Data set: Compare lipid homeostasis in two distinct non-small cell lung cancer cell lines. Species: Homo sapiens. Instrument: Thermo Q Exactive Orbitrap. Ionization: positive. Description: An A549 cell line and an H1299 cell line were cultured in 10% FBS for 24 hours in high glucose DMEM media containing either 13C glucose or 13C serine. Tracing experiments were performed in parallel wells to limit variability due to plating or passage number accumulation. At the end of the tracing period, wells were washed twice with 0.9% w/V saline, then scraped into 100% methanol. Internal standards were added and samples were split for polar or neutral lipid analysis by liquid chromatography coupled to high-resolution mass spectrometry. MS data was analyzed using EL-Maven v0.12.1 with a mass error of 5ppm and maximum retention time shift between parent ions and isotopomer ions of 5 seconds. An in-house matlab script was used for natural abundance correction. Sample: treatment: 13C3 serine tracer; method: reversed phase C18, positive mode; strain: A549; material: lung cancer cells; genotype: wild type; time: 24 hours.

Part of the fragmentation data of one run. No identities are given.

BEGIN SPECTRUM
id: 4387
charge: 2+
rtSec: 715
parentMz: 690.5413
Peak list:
(86.0963, 10%)|(184.0732, 100%)
END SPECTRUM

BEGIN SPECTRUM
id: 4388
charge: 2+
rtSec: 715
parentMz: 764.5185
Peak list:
(57.0699, 15%)|(67.0542, 15%)|(71.0853, 9%)|(81.0697, 22%)
(83.0853, 14%)|(95.0851, 23%)|(109.1008, 12%)|(120.9660, 99%)
(121.1010, 12%)|(164.0078, 100%)|(184.0731, 51%)|(601.5172, 42%)
(623.4987, 79%)|(721.4746, 10%)
END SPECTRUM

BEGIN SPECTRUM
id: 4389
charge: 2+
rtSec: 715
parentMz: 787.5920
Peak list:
(86.0963, 10%)|(124.9999, 4%)|(146.9814, 5%)|(184.0731, 100%)
(185.0766, 30%)|(186.0776, 22%)|(211.0084, 6%)
END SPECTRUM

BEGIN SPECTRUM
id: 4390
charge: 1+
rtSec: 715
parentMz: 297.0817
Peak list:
(73.0467, 12%)|(91.0572, 15%)|(225.0423, 14%)|(265.0182, 9%)
(266.9983, 17%)|(281.0502, 56%)|(283.0297, 100%)
END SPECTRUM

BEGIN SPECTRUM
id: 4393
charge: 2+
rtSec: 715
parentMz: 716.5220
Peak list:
(86.0963, 7%)|(184.0731, 100%)|(575.5022, 11%)
END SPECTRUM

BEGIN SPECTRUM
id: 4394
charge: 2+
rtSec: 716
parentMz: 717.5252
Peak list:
(86.0963, 7%)|(184.0731, 100%)|(185.0765, 14%)|(576.5054, 10%)
END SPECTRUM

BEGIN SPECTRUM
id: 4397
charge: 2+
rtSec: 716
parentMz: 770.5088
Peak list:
(67.0542, 8%)|(69.0698, 10%)|(81.0697, 13%)|(86.0963, 20%)
(95.0853, 14%)|(120.9656, 12%)|(146.9816, 40%)|(164.0078, 12%)
(184.0731, 100%)|(340.2923, 9%)|(341.2943, 7%)|(587.4897, 13%)
(627.5256, 12%)|(629.4915, 8%)
END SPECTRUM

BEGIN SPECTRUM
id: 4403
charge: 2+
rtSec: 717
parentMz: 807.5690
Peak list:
(67.0542, 6%)|(81.0698, 9%)|(83.0855, 5%)|(86.0962, 37%)
(87.0998, 5%)|(95.0853, 9%)|(109.1012, 7%)|(146.9816, 100%)
(147.9847, 6%)|(184.0732, 37%)|(602.5242, 14%)|(623.4980, 6%)
(624.5024, 42%)|(748.4889, 7%)
END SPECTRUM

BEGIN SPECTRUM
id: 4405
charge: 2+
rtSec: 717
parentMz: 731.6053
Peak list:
(86.0962, 8%)|(184.0731, 100%)
END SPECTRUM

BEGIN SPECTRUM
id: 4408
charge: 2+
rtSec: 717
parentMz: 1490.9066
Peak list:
(996.7308, 30%)|(1199.8099, 100%)
END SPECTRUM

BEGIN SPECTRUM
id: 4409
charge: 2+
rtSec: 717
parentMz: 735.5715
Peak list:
(84.0443, 6%)|(86.0962, 6%)|(121.0283, 6%)|(126.0548, 21%)
(138.0548, 13%)|(144.0653, 13%)|(184.0732, 100%)|(185.0767, 16%)
(186.0760, 17%)|(204.0865, 12%)|(264.2681, 40%)|(265.2713, 13%)
(266.2748, 12%)|(274.0917, 8%)
END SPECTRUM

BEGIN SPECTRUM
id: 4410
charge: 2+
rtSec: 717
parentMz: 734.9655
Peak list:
(86.0963, 8%)|(124.9995, 4%)|(126.0547, 8%)|(138.0548, 5%)
(144.0653, 6%)|(184.0732, 100%)|(185.0768, 7%)|(186.0763, 6%)
(204.0866, 5%)|(264.2681, 20%)
END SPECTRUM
